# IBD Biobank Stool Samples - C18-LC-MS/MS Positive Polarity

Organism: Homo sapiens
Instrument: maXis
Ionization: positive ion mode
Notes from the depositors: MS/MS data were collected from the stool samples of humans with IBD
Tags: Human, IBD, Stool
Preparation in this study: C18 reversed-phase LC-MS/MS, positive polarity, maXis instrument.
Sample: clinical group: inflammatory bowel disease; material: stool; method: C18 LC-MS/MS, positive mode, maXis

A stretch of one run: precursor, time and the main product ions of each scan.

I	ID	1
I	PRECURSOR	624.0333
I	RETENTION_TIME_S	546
#	MZ	Abundance
1	393.9695	4
2	475.9926	3
3	477.9891	8
4	540.0044	13
5	558.0154	4
6	622.0289	100
7	624.0320	3
//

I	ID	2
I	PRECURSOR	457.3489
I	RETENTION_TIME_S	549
#	MZ	Abundance
1	121.0981	5
2	127.1187	6
3	150.9522	6
4	163.0774	6
5	186.9621	5
6	196.0555	4
7	200.9283	5
8	227.0539	4
9	227.9203	5
10	257.2184	5
11	259.1763	6
12	261.1319	5
13	269.1099	4
14	275.2421	5
15	296.2013	4
16	331.2182	5
17	336.1819	4
18	337.1805	14
19	355.1797	5
20	394.0747	5
21	394.8524	5
22	457.3500	100
//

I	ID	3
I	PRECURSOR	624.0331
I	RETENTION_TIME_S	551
#	MZ	Abundance
1	393.9707	4
2	477.9884	5
3	540.0057	13
4	558.0162	5
5	622.0296	100
//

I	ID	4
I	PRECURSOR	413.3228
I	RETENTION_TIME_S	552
#	MZ	Abundance
1	105.0688	15
2	121.1112	9
3	140.0940	9
4	147.1157	9
5	149.0581	9
6	149.9306	8
7	155.0953	12
8	157.0296	9
9	159.0412	9
10	171.0179	9
11	177.0859	8
12	213.1772	8
13	217.1073	9
14	237.0577	8
15	259.2402	9
16	276.2719	8
17	321.2151	16
18	337.2346	8
19	345.2072	11
20	346.1606	9
21	356.2154	8
22	413.3228	100
//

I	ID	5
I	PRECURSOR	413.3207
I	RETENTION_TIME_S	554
#	MZ	Abundance
1	111.1150	13
2	119.0831	11
3	120.0874	11
4	140.0681	14
5	144.8939	12
6	147.1253	12
7	151.0736	20
8	158.8958	13
9	160.1234	14
10	164.1477	15
11	183.1143	12
12	184.9804	13
13	204.0877	12
14	241.1949	11
15	248.1313	13
16	295.0732	12
17	311.3113	12
18	321.2089	12
19	327.1628	12
20	351.2531	11
21	368.1678	16
22	413.3230	100
//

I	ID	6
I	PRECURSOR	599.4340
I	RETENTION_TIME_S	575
#	MZ	Abundance
1	138.0989	5
2	156.9972	5
3	171.1087	5
4	219.1419	5
5	262.9980	5
6	294.2133	6
7	297.2281	6
8	319.1937	69
9	319.9774	5
10	320.2015	21
11	321.2036	6
12	336.2763	6
13	337.2040	100
14	337.2904	5
15	338.2067	26
16	339.2088	6
17	341.3326	5
18	345.0038	5
19	355.2107	21
20	467.8928	5
21	501.2520	5
22	597.4111	6
//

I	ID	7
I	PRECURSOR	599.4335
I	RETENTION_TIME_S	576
#	MZ	Abundance
1	110.9747	5
2	121.9965	4
3	175.1548	4
4	206.1145	5
5	238.9804	5
6	247.0460	4
7	250.1833	4
8	273.1452	4
9	319.1931	60
10	320.2034	14
11	321.2077	5
12	321.2483	5
13	325.2165	5
14	329.9096	5
15	337.2043	100
16	337.2664	4
17	338.2083	46
18	339.2126	5
19	355.2120	16
20	356.2227	5
21	382.2050	6
22	565.4638	5
//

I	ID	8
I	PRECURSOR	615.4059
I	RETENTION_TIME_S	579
#	MZ	Abundance
1	129.9695	7
2	217.0370	7
3	217.0663	7
4	231.0337	6
5	237.0569	9
6	239.0592	7
7	264.2569	7
8	275.0743	12
9	278.0946	9
10	279.0821	7
11	293.1075	7
12	301.1405	9
13	319.1993	7
14	332.1402	9
15	333.1506	17
16	334.1603	15
17	335.1660	100
18	336.1692	33
19	337.1720	20
20	352.1686	8
21	353.1721	15
22	432.2291	7
//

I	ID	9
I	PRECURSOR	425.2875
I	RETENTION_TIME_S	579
#	MZ	Abundance
1	97.1023	9
2	118.0659	11
3	119.9590	10
4	120.0798	21
5	121.8364	11
6	135.0398	10
7	136.9312	10
8	152.9983	10
9	166.0854	15
10	173.0123	11
11	175.1655	11
12	181.0304	10
13	182.9854	10
14	184.0544	10
15	203.0158	10
16	225.1231	10
17	256.7117	10
18	274.2076	13
19	344.1518	10
20	382.1586	10
21	418.3456	9
22	425.2865	100
//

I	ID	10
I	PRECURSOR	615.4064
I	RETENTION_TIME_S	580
#	MZ	Abundance
1	44.9601	10
2	162.0130	10
3	163.9059	10
4	176.0215	9
5	198.0086	10
6	207.0575	10
7	216.9668	11
8	224.0477	10
9	225.0473	12
10	255.0646	22
11	295.0990	19
12	319.1934	14
13	333.1506	14
14	334.1616	33
15	335.1662	100
16	336.1645	10
17	337.1677	18
18	337.2578	11
19	351.1551	17
20	353.1775	15
21	353.9520	11
22	373.2290	11
//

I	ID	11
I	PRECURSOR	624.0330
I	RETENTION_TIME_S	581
#	MZ	Abundance
1	393.9699	4
2	415.9705	4
3	455.9871	3
4	477.9873	6
5	540.0045	13
6	558.0154	4
7	622.0297	100
//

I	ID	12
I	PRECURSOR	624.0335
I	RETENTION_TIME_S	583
#	MZ	Abundance
1	393.9699	3
2	475.9919	3
3	477.9878	5
4	540.0049	15
5	558.0159	4
6	622.0289	100
//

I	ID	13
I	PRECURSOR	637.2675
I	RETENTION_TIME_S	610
#	MZ	Abundance
1	147.1091	10
2	161.1280	4
3	175.0064	4
4	239.0321	8
5	283.0842	6
6	284.0579	4
7	295.0923	8
8	313.1020	5
9	337.0049	35
10	338.0084	7
11	351.2240	8
12	393.0635	30
13	394.0670	5
14	395.0695	4
15	413.0359	6
16	469.0883	14
17	525.1495	35
18	526.1545	13
19	581.2086	100
20	582.2108	42
21	583.2104	12
22	637.2686	36
//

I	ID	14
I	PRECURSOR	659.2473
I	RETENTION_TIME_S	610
#	MZ	Abundance
1	120.0524	5
2	184.9647	4
3	246.9885	5
4	276.2054	5
5	285.2099	5
6	301.8315	5
7	313.2012	5
8	314.1834	5
9	327.2143	4
10	329.2237	5
11	347.2284	9
12	361.2464	4
13	372.8839	4
14	379.9565	4
15	389.1984	4
16	429.3542	4
17	480.9237	4
18	489.2019	7
19	508.9433	4
20	533.3954	5
21	652.0638	4
22	659.2483	100
//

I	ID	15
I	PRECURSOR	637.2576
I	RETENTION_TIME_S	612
#	MZ	Abundance
1	147.1047	14
2	161.1219	6
3	189.1488	7
4	239.0287	11
5	295.1700	12
6	301.1968	9
7	314.1840	6
8	331.1841	9
9	332.1918	11
10	336.9995	42
11	338.0007	18
12	393.0540	55
13	394.0590	11
14	469.0811	14
15	470.0794	6
16	525.1403	39
17	526.1391	13
18	552.4136	8
19	581.1995	100
20	582.2036	42
21	583.2068	15
22	637.2548	39
//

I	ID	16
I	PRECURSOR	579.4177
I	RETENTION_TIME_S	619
#	MZ	Abundance
1	95.0811	5
2	155.9763	5
3	177.0496	5
4	182.1427	5
5	184.0666	13
6	203.0361	5
7	226.1623	5
8	227.1978	6
9	238.2314	5
10	263.8528	5
11	269.0115	5
12	283.0490	5
13	301.2030	100
14	302.2076	29
15	303.2029	5
16	319.2149	6
17	324.1966	5
18	325.2106	6
19	397.3614	7
20	504.2478	5
21	562.4003	5
22	577.3470	5
//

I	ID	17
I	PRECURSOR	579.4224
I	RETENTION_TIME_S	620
#	MZ	Abundance
1	79.9378	5
2	104.1034	7
3	105.1077	6
4	155.8014	6
5	173.1374	5
6	184.0667	10
7	186.9115	7
8	225.9789	7
9	237.1057	5
10	242.0498	6
11	272.0839	5
12	273.1242	5
13	278.6908	7
14	301.2056	100
15	302.2108	24
16	304.8553	6
17	323.1897	8
18	325.2074	6
19	335.9828	6
20	360.2374	5
21	397.3629	11
22	455.3297	5
//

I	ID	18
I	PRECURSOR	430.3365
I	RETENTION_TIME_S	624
#	MZ	Abundance
1	94.8992	9
2	120.0829	100
3	121.0840	11
4	122.0909	9
5	135.9328	8
6	140.0729	12
7	151.1843	9
8	160.8615	11
9	160.9951	9
10	166.0889	47
11	190.0984	10
12	199.0257	10
13	199.1546	9
14	207.1153	9
15	213.0096	9
16	233.0603	10
17	264.1903	8
18	304.1893	9
19	305.1295	10
20	307.1676	9
21	310.1780	12
22	373.1684	14
//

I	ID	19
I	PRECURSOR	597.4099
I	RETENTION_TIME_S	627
#	MZ	Abundance
1	109.1023	12
2	150.9838	14
3	155.0185	13
4	163.1472	11
5	165.0896	12
6	177.0647	14
7	189.0005	20
8	191.1765	11
9	212.1365	13
10	237.1250	11
11	251.0707	12
12	263.2367	11
13	270.1704	12
14	272.8332	12
15	301.1443	14
16	327.2326	28
17	339.2244	13
18	344.2770	15
19	440.6921	11
20	456.9803	14
21	595.2998	12
22	597.4112	100
//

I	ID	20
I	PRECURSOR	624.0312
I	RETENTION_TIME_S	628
#	MZ	Abundance
1	393.9695	3
2	455.9860	3
3	475.9918	3
4	477.9876	6
5	540.0054	14
6	558.0154	5
7	622.0292	100
//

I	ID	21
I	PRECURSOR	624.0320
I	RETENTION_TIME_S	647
#	MZ	Abundance
1	393.9714	4
2	455.9870	4
3	475.9927	3
4	477.9881	6
5	540.0056	17
6	558.0176	4
7	622.0287	100
//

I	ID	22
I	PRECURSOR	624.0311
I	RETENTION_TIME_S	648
#	MZ	Abundance
1	393.9707	5
2	475.9918	4
3	477.9879	5
4	540.0040	14
5	558.0158	4
6	622.0284	100
//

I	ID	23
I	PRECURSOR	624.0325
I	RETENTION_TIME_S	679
#	MZ	Abundance
1	393.9696	4
2	455.9854	4
3	475.9922	4
4	477.9895	7
5	540.0046	15
6	558.0141	5
7	622.0286	100
8	624.0328	3
//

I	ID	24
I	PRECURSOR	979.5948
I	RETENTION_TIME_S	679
#	MZ	Abundance
1	108.0852	4
2	165.0710	4
3	206.1346	4
4	242.8463	6
5	249.2254	5
6	262.2210	4
7	262.2573	6
8	275.1002	4
9	288.9525	4
10	314.7580	4
11	344.7826	4
12	355.2845	4
13	365.1040	4
14	372.7321	4
15	394.7614	4
16	395.2711	3
17	499.1184	4
18	629.1794	4
19	699.3570	4
20	817.5434	4
21	977.5837	4
22	979.5963	100
//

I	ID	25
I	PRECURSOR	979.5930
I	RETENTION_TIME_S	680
#	MZ	Abundance
1	63.0520	5
2	181.9622	5
3	231.8713	5
4	233.1734	5
5	235.0360	4
6	353.2690	6
7	421.1228	5
8	472.6605	5
9	491.1436	6
10	517.3877	5
11	533.3196	5
12	588.4957	5
13	603.2704	5
14	618.5351	5
15	699.3649	14
16	705.9058	5
17	767.3459	5
18	811.6675	5
19	817.5066	5
20	892.9258	5
21	922.4973	5
22	979.5951	100
//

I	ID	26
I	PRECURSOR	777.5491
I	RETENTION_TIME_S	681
#	MZ	Abundance
1	135.0998	9
2	145.1094	13
3	163.1154	9
4	166.0556	11
5	171.1080	9
6	175.0996	11
7	175.1286	8
8	177.1202	11
9	184.0718	100
10	243.2119	9
11	261.2230	15
12	275.0935	9
13	278.2511	11
14	284.1374	9
15	284.8193	9
16	285.2006	8
17	300.1414	9
18	359.2331	11
19	490.9543	8
20	553.3113	9
21	575.9917	8
22	646.9331	10
//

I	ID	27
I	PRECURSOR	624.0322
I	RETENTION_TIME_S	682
#	MZ	Abundance
1	393.9703	4
2	475.9925	3
3	477.9894	7
4	540.0056	13
5	558.0165	5
6	622.0294	100
7	624.0313	3
//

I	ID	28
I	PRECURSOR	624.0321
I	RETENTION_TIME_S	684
#	MZ	Abundance
1	393.9700	3
2	455.9856	3
3	475.9919	4
4	477.9879	6
5	540.0055	12
6	558.0140	4
7	622.0287	100
//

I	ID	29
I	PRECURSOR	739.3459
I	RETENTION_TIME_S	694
#	MZ	Abundance
1	97.0396	10
2	157.0422	9
3	161.1363	12
4	162.9088	18
5	163.9085	10
6	244.0343	9
7	266.0372	9
8	304.2608	20
9	351.1566	9
10	379.2228	9
11	381.2910	9
12	395.1843	9
13	399.2172	9
14	413.2791	10
15	450.0638	9
16	518.9899	10
17	599.2741	11
18	599.4278	100
19	600.4307	22
20	601.4288	10
21	602.4399	12
22	687.3555	10
//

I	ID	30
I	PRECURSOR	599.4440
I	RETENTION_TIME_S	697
#	MZ	Abundance
1	95.0882	15
2	111.0721	5
3	111.1203	12
4	121.0709	5
5	203.0584	7
6	204.0651	5
7	253.1326	5
8	297.1339	5
9	299.1498	4
10	311.3051	8
11	313.3100	6
12	315.1991	13
13	322.2486	6
14	324.3394	5
15	331.3048	5
16	345.2898	8
17	511.3614	6
18	558.0304	5
19	579.5566	5
20	580.5577	6
21	597.5745	26
22	599.4416	100
//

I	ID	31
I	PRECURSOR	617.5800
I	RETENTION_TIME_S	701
#	MZ	Abundance
1	289.9651	14
2	290.9474	15
3	291.9520	16
4	309.9704	14
5	329.2602	53
6	329.9786	17
7	330.2614	62
8	331.2613	20
9	331.9711	21
10	349.9790	15
11	351.9806	15
12	373.9829	19
13	393.9890	31
14	413.9972	36
15	414.9846	17
16	415.9923	17
17	456.0076	35
18	476.0173	25
19	478.0130	50
20	540.0342	100
21	558.0458	50
22	617.5787	100
//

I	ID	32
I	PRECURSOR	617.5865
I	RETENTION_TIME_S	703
#	MZ	Abundance
1	241.9586	13
2	269.9549	13
3	274.9468	16
4	289.9676	14
5	329.2622	20
6	329.9765	18
7	330.2677	32
8	331.2704	13
9	331.9742	28
10	333.2949	15
11	351.9802	27
12	393.9958	17
13	414.0037	16
14	415.9972	23
15	456.0163	23
16	458.0129	21
17	476.0246	18
18	478.0179	32
19	496.0307	12
20	540.0390	97
21	558.0519	41
22	617.5840	100
//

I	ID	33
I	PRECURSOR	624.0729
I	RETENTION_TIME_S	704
#	MZ	Abundance
1	393.9948	3
2	456.0156	3
3	478.0200	6
4	540.0403	13
5	558.0513	4
6	622.0695	100
//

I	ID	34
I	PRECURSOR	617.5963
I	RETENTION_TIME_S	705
#	MZ	Abundance
1	274.9595	11
2	289.9640	14
3	329.2679	20
4	329.9830	11
5	330.2722	16
6	331.9845	18
7	333.3084	19
8	351.9890	11
9	353.9797	15
10	394.0004	11
11	395.9907	17
12	414.0155	24
13	416.0057	17
14	456.0229	17
15	476.0329	23
16	476.1033	11
17	478.0284	28
18	520.0408	11
19	540.0485	100
20	555.4205	10
21	558.0594	39
22	617.5980	100
//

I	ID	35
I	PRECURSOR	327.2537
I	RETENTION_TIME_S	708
#	MZ	Abundance
1	95.0911	23
2	98.1154	11
3	102.1050	12
4	108.0979	12
5	111.0903	15
6	115.9721	11
7	149.0213	13
8	149.1447	17
9	151.1619	11
10	152.0710	12
11	167.1566	12
12	187.1861	15
13	192.8922	15
14	205.8798	12
15	215.2148	12
16	245.9042	12
17	251.9323	11
18	256.2791	33
19	279.2455	12
20	285.3007	29
21	325.2390	18
22	327.2545	100
//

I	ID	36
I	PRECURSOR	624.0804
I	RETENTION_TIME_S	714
#	MZ	Abundance
1	394.0000	4
2	414.0057	4
3	456.0206	4
4	476.0280	3
5	478.0248	6
6	540.0459	14
7	558.0582	4
8	622.0762	100
//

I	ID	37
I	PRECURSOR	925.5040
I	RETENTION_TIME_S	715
#	MZ	Abundance
1	109.0358	5
2	127.0521	7
3	147.1245	6
4	219.0816	9
5	257.0880	5
6	302.2549	5
7	307.1335	7
8	314.6585	6
9	337.2870	7
10	343.2860	6
11	362.1939	5
12	377.1844	9
13	395.1990	9
14	396.1948	5
15	463.2534	6
16	465.2423	16
17	483.2563	12
18	485.2618	7
19	580.3710	6
20	650.2629	6
21	838.4675	6
22	925.5083	100
//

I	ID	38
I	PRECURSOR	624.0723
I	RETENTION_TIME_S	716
#	MZ	Abundance
1	393.9970	4
2	415.9995	3
3	456.0166	3
4	478.0207	7
5	540.0411	14
6	558.0524	5
7	622.0704	100
//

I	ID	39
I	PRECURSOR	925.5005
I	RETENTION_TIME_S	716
#	MZ	Abundance
1	188.9176	6
2	198.0862	6
3	219.0801	8
4	250.1499	6
5	263.2588	10
6	284.8347	6
7	307.1330	11
8	322.1398	6
9	337.2950	14
10	379.0662	7
11	395.1923	8
12	465.2419	9
13	465.3112	6
14	483.2480	7
15	484.2549	16
16	533.1628	6
17	601.4816	7
18	667.6880	6
19	837.4474	6
20	922.0801	6
21	923.0728	8
22	925.5005	100
//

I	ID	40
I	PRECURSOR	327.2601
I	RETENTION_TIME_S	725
#	MZ	Abundance
1	109.1121	9
2	117.8873	8
3	121.1164	9
4	123.1308	8
5	130.9926	8
6	136.0365	9
7	139.1282	13
8	149.1502	10
9	156.9926	8
10	159.1529	8
11	163.1604	8
12	176.8968	8
13	192.8909	9
14	215.9091	13
15	230.8900	9
16	233.9243	10
17	234.9339	8
18	256.2903	9
19	284.3231	10
20	286.3070	9
21	325.2495	9
22	327.2598	100
//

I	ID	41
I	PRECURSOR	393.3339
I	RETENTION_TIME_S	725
#	MZ	Abundance
1	130.0048	12
2	131.0108	17
3	149.0358	100
4	151.0010	14
5	151.9576	11
6	153.0118	11
7	159.0116	12
8	165.0385	14
9	171.0475	12
10	173.0270	14
11	175.0102	18
12	179.0475	11
13	184.0913	49
14	189.0233	11
15	199.0471	15
16	213.0644	11
17	215.0683	12
18	245.9122	11
19	264.2936	33
20	337.2759	13
21	341.3918	12
22	393.3360	20
//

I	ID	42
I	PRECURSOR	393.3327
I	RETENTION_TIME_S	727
#	MZ	Abundance
1	110.0740	4
2	131.0187	5
3	135.0039	5
4	143.0134	4
5	149.0372	100
6	150.0422	17
7	151.0437	7
8	159.0114	6
9	160.9974	4
10	167.0488	7
11	171.0126	10
12	179.0469	4
13	184.0909	14
14	185.0047	4
15	189.0228	8
16	199.0158	5
17	264.2897	7
18	265.1194	4
19	303.1562	4
20	309.9499	4
21	391.3186	6
22	393.3337	14
//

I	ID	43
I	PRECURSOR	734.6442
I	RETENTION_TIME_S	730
#	MZ	Abundance
1	184.0906	19
2	252.2897	9
3	264.2925	20
4	264.3223	8
5	265.2742	13
6	265.2827	14
7	282.3040	69
8	283.3077	27
9	300.3149	33
10	301.1659	9
11	301.3211	9
12	314.2980	8
13	318.3288	20
14	363.1886	10
15	413.3091	9
16	518.5284	12
17	536.5518	27
18	554.5639	100
19	555.5663	51
20	572.5778	40
21	573.5748	9
22	574.5843	11
//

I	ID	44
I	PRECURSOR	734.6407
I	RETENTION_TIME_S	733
#	MZ	Abundance
1	116.0956	17
2	144.0819	17
3	158.0095	17
4	243.2310	17
5	264.2911	38
6	265.2761	25
7	282.3040	73
8	283.3046	21
9	300.3217	48
10	301.3161	25
11	314.2922	23
12	343.2549	18
13	345.2274	22
14	365.1638	17
15	413.2959	17
16	414.3095	33
17	536.5552	51
18	537.5449	20
19	554.5625	100
20	555.5653	68
21	572.5743	47
22	573.5811	31
//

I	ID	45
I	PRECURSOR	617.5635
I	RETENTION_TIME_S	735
#	MZ	Abundance
1	125.9938	8
2	245.9460	9
3	247.9403	9
4	269.9412	7
5	287.9549	10
6	289.9540	12
7	309.9681	11
8	333.2824	16
9	351.9713	9
10	393.9802	23
11	413.9879	14
12	415.9811	10
13	453.1652	7
14	456.0008	8
15	476.0088	15
16	478.0054	31
17	540.0189	75
18	558.0314	23
19	602.0387	7
20	615.4909	13
21	615.5452	9
22	617.5642	100
//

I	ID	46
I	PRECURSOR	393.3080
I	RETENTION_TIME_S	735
#	MZ	Abundance
1	54.0703	9
2	108.0243	8
3	127.0049	7
4	149.0286	100
5	150.0294	17
6	156.9837	15
7	158.9982	19
8	167.0377	9
9	173.0434	8
10	174.9965	19
11	181.0409	8
12	181.0623	8
13	184.0789	11
14	185.0804	8
15	193.2020	9
16	199.0073	11
17	207.0739	11
18	264.2752	9
19	307.1643	8
20	391.2945	14
21	391.3334	8
22	393.3069	12
//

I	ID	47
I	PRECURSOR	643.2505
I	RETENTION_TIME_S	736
#	MZ	Abundance
1	115.9556	3
2	156.9774	2
3	158.9760	2
4	187.0371	2
5	191.0215	3
6	195.9064	3
7	221.0948	2
8	236.9303	5
9	261.1025	2
10	279.0895	2
11	305.1814	2
12	312.0954	2
13	333.2597	3
14	337.0904	2
15	343.2013	3
16	393.1587	3
17	425.2480	2
18	474.9107	2
19	488.2053	2
20	560.7258	2
21	594.0650	2
22	643.2502	100
//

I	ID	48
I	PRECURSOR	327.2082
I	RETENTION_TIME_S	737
#	MZ	Abundance
1	86.0573	7
2	121.1145	8
3	149.1294	6
4	164.0762	6
5	173.1372	7
6	176.9768	7
7	186.2059	11
8	192.8619	7
9	211.8742	6
10	222.8560	6
11	229.1558	7
12	234.0288	6
13	238.8640	13
14	241.1180	6
15	243.8785	6
16	245.1440	7
17	245.8744	7
18	247.2304	6
19	254.1825	7
20	257.2498	7
21	325.1935	8
22	327.2083	100
//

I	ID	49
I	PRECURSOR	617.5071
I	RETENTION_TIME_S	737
#	MZ	Abundance
1	205.0271	11
2	215.1284	13
3	223.0361	51
4	271.1867	19
5	279.0976	30
6	289.9215	10
7	297.1079	16
8	331.9304	17
9	333.2553	17
10	335.1573	18
11	353.9327	12
12	413.9525	13
13	415.9461	10
14	453.0922	52
15	455.9583	15
16	475.9616	20
17	509.1505	55
18	539.9721	58
19	557.9807	24
20	565.2109	17
21	615.4844	12
22	617.5063	100
//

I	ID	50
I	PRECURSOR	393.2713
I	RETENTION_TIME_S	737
#	MZ	Abundance
1	107.9627	10
2	123.1111	9
3	133.0246	10
4	149.0139	100
5	150.0170	30
6	150.0408	11
7	155.0062	9
8	156.9698	11
9	158.9897	14
10	170.9829	12
11	184.0609	55
12	184.9688	9
13	192.0090	10
14	281.1621	9
15	329.9358	9
16	341.2194	9
17	349.1640	15
18	349.2129	9
19	353.1969	9
20	355.2432	9
21	391.2374	9
22	393.2716	19
//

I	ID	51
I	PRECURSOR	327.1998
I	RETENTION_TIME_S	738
#	MZ	Abundance
1	107.0738	8
2	118.9556	7
3	120.0812	9
4	125.0875	8
5	129.0555	7
6	139.1000	13
7	147.1003	7
8	151.1367	7
9	158.1436	8
10	160.9681	7
11	163.1315	7
12	165.0768	7
13	167.0671	7
14	186.2125	9
15	188.8637	8
16	192.8580	13
17	210.8691	7
18	222.8870	8
19	240.8486	9
20	285.2502	16
21	325.1879	11
22	327.2007	100
//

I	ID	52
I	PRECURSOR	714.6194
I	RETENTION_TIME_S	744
#	MZ	Abundance
1	96.0913	7
2	109.1112	15
3	163.0075	7
4	233.2490	9
5	245.2560	10
6	246.2531	7
7	250.2770	18
8	251.2793	9
9	262.2803	100
10	263.2827	16
11	272.2834	14
12	280.2909	24
13	282.3093	9
14	304.2919	12
15	413.3096	14
16	516.5320	13
17	517.5363	9
18	534.5437	18
19	535.5496	9
20	561.4160	7
21	696.6063	7
22	711.5021	11
//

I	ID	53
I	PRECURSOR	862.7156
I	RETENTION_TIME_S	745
#	MZ	Abundance
1	252.2940	10
2	256.2889	3
3	264.2964	100
4	265.2990	22
5	282.3077	21
6	283.3088	4
7	490.5526	6
8	502.5495	18
9	503.5558	6
10	504.5614	5
11	520.5622	64
12	521.5652	26
13	522.5717	4
14	844.6996	11
15	845.7031	6
//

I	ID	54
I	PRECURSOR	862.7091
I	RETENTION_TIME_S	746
#	MZ	Abundance
1	252.2926	9
2	253.2949	3
3	264.2946	100
4	265.2976	22
5	282.3071	17
6	283.3087	3
7	490.5468	6
8	502.5470	10
9	503.5484	5
10	520.5595	60
11	521.5616	17
12	522.5650	5
13	844.6918	8
14	845.6998	4
//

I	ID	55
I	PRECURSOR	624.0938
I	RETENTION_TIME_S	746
#	MZ	Abundance
1	394.0080	3
2	456.0320	3
3	476.0399	3
4	478.0364	6
5	540.0592	13
6	558.0707	5
7	622.0912	100
//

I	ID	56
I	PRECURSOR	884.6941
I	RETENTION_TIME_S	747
#	MZ	Abundance
1	185.0719	3
2	186.1444	3
3	216.9972	3
4	239.7948	3
5	292.1325	4
6	306.0061	4
7	325.1148	3
8	335.1154	3
9	346.2729	3
10	444.1859	4
11	491.1883	3
12	501.3112	3
13	508.6953	3
14	543.1918	3
15	568.8154	3
16	571.4036	4
17	592.4672	3
18	596.4949	3
19	711.6710	3
20	768.2268	3
21	801.5956	4
22	884.6925	100
//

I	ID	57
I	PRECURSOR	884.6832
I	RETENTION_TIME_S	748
#	MZ	Abundance
1	186.0882	3
2	265.1246	4
3	365.1314	4
4	385.1947	4
5	390.9000	5
6	443.1804	4
7	447.2363	4
8	484.7677	4
9	527.8268	3
10	538.5491	4
11	553.2812	3
12	589.2381	3
13	618.9362	3
14	671.2310	4
15	726.5891	4
16	746.5065	4
17	762.3730	3
18	862.8153	3
19	865.6262	3
20	873.6454	3
21	882.3569	3
22	884.6837	100
//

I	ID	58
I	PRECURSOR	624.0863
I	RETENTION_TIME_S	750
#	MZ	Abundance
1	394.0050	3
2	476.0339	3
3	478.0298	6
4	540.0528	12
5	558.0642	4
6	622.0842	100
//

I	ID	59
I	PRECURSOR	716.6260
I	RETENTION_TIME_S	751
#	MZ	Abundance
1	99.1149	4
2	109.1113	6
3	121.1091	5
4	135.1260	5
5	136.1368	4
6	247.2664	8
7	248.2661	7
8	264.2872	11
9	272.2778	16
10	282.3018	22
11	283.3052	8
12	300.3224	6
13	365.1692	4
14	518.5340	11
15	520.5531	4
16	536.4223	4
17	536.5474	100
18	537.5522	38
19	538.5516	6
20	554.5580	31
21	555.5612	15
22	556.5665	7
//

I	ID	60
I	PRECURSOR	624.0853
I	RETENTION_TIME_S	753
#	MZ	Abundance
1	394.0020	4
2	476.0315	3
3	478.0271	5
4	540.0508	14
5	558.0607	5
6	622.0797	100
//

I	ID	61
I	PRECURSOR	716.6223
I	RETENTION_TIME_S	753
#	MZ	Abundance
1	108.0941	5
2	121.1073	11
3	184.0910	6
4	247.2588	15
5	264.2927	9
6	272.2802	14
7	282.3039	19
8	308.3236	7
9	314.2938	7
10	319.3357	5
11	373.3232	6
12	388.2136	6
13	403.1038	5
14	414.3076	5
15	518.5395	11
16	536.5451	100
17	537.5494	41
18	538.5566	10
19	554.5586	42
20	555.5590	12
21	556.5787	12
22	713.5015	6
//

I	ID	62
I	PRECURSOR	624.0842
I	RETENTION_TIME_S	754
#	MZ	Abundance
1	478.0273	5
2	540.0491	12
3	558.0628	5
4	622.0799	100
//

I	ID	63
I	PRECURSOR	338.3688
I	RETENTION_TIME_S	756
#	MZ	Abundance
1	107.0962	7
2	109.1050	8
3	112.1197	8
4	126.1114	6
5	128.9714	6
6	142.1316	6
7	148.0963	7
8	163.1644	7
9	186.2008	7
10	198.8901	6
11	212.8959	6
12	214.1129	6
13	219.1657	6
14	227.0965	8
15	231.1494	6
16	237.2103	6
17	237.2395	6
18	256.1947	7
19	284.3179	14
20	291.1463	6
21	320.2173	6
22	338.3687	100
//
